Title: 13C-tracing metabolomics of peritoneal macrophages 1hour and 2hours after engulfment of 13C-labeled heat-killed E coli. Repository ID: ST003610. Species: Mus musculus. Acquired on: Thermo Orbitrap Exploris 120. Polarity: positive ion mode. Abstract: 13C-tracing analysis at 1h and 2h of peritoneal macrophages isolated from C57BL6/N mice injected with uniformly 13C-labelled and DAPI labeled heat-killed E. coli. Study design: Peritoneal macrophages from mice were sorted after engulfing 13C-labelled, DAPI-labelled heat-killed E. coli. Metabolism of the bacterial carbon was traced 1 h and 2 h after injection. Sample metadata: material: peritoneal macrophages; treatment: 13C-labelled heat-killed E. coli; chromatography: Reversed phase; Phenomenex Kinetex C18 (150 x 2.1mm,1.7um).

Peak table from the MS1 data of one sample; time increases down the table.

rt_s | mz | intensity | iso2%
261 | 176.972 | 8.2e5 | -
261 | 119.536 | 3.9e5 | -
261 | 113.967 | 6.9e4 | -
261 | 72.937 | 5.9e4 | -
261 | 102.034 | 1.2e6 | -
261 | 78.500 | 5.5e4 | -
261 | 83.038 | 5.4e4 | -
261 | 84.081 | 8.1e5 | -
261 | 90.507 | 7.4e5 | -
261 | 101.011 | 7.5e4 | -
262 | 87.004 | 1.1e6 | -
262 | 139.075 | 4.9e4 | -
262 | 118.528 | 1.2e6 | -
262 | 184.986 | 6.7e5 | -
262 | 182.981 | 5.3e4 | -
262 | 69.495 | 4.9e4 | -
263 | 143.959 | 9.6e4 | -
264 | 100.014 | 2.0e5 | -
264 | 102.034 | 1.0e6 | -
264 | 176.972 | 7.8e5 | -
264 | 101.012 | 1.1e5 | -
264 | 211.941 | 8.8e4 | -
264 | 83.038 | 6.2e4 | -
265 | 68.994 | 8.4e5 | -
265 | 100.014 | 2.1e5 | -
265 | 78.500 | 5.7e4 | -
265 | 112.018 | 1.3e6 | -
265 | 109.023 | 9.1e5 | -
265 | 98.510 | 2.5e5 | -
265 | 101.012 | 6.8e4 | -
266 | 119.536 | 3.9e5 | -
266 | 77.999 | 1.2e6 | -
266 | 118.528 | 1.0e6 | -
266 | 184.986 | 5.9e5 | -
267 | 90.507 | 7.2e5 | -
267 | 68.993 | 7.6e5 | -
267 | 105.520 | 9.3e4 | -
267 | 69.994 | 4.7e4 | -
267 | 118.528 | 1.0e6 | -
267 | 109.023 | 8.3e5 | -
267 | 115.964 | 3.4e5 | -
267 | 89.011 | 8.1e4 | -
267 | 176.972 | 7.2e5 | -
268 | 184.986 | 6.5e5 | -
268 | 101.012 | 7.2e4 | -
268 | 120.037 | 4.5e4 | -
269 | 112.520 | 1.0e5 | -
269 | 141.114 | 3.9e5 | -
269 | 181.996 | 1.2e5 | -
270 | 118.528 | 8.9e5 | -
270 | 184.986 | 6.0e5 | -
270 | 89.011 | 7.3e4 | -
270 | 68.993 | 7.8e5 | -
270 | 156.991 | 2.5e5 | -
270 | 100.014 | 1.8e5 | -
270 | 83.038 | 6.3e4 | -
270 | 143.959 | 9.5e4 | -
270 | 89.008 | 8.5e4 | -
270 | 90.507 | 6.6e5 | -
271 | 161.970 | 8.6e4 | -
271 | 101.012 | 6.3e4 | -
272 | 119.029 | 1.0e5 | -
272 | 112.520 | 9.5e4 | -
272 | 90.507 | 5.7e5 | -
272 | 87.506 | 4.5e4 | -
273 | 84.081 | 1.3e6 | -
273 | 77.999 | 1.1e6 | -
273 | 112.018 | 9.4e5 | -
273 | 101.011 | 8.3e4 | -
273 | 202.078 | 9.3e5 | -
273 | 184.986 | 5.2e5 | -
273 | 176.972 | 6.4e5 | -
274 | 101.012 | 7.4e4 | -
274 | 99.015 | 4.7e4 | -
274 | 176.972 | 5.9e5 | -
275 | 109.023 | 4.9e5 | -
275 | 68.993 | 6.2e5 | -
275 | 91.028 | 1.2e5 | -
275 | 186.956 | 9.3e5 | -
275 | 100.014 | 1.9e5 | -
275 | 119.029 | 8.1e4 | -
275 | 184.986 | 5.4e5 | -
276 | 87.004 | 1.2e6 | -
276 | 90.507 | 6.1e5 | -
276 | 87.506 | 4.5e4 | -
276 | 161.970 | 8.6e4 | -
276 | 112.520 | 7.3e4 | -
276 | 181.996 | 8.0e4 | -
277 | 112.018 | 7.7e5 | -
277 | 68.993 | 5.0e5 | -
277 | 81.521 | 8.0e5 | -
277 | 98.016 | 9.9e4 | -
277 | 115.964 | 2.5e5 | -
277 | 101.011 | 5.1e4 | -
277 | 112.018 | 7.7e5 | -
277 | 184.986 | 5.1e5 | -
278 | 89.011 | 6.3e4 | -
278 | 102.034 | 5.2e5 | -
278 | 156.991 | 1.5e5 | -
278 | 119.029 | 9.2e4 | -
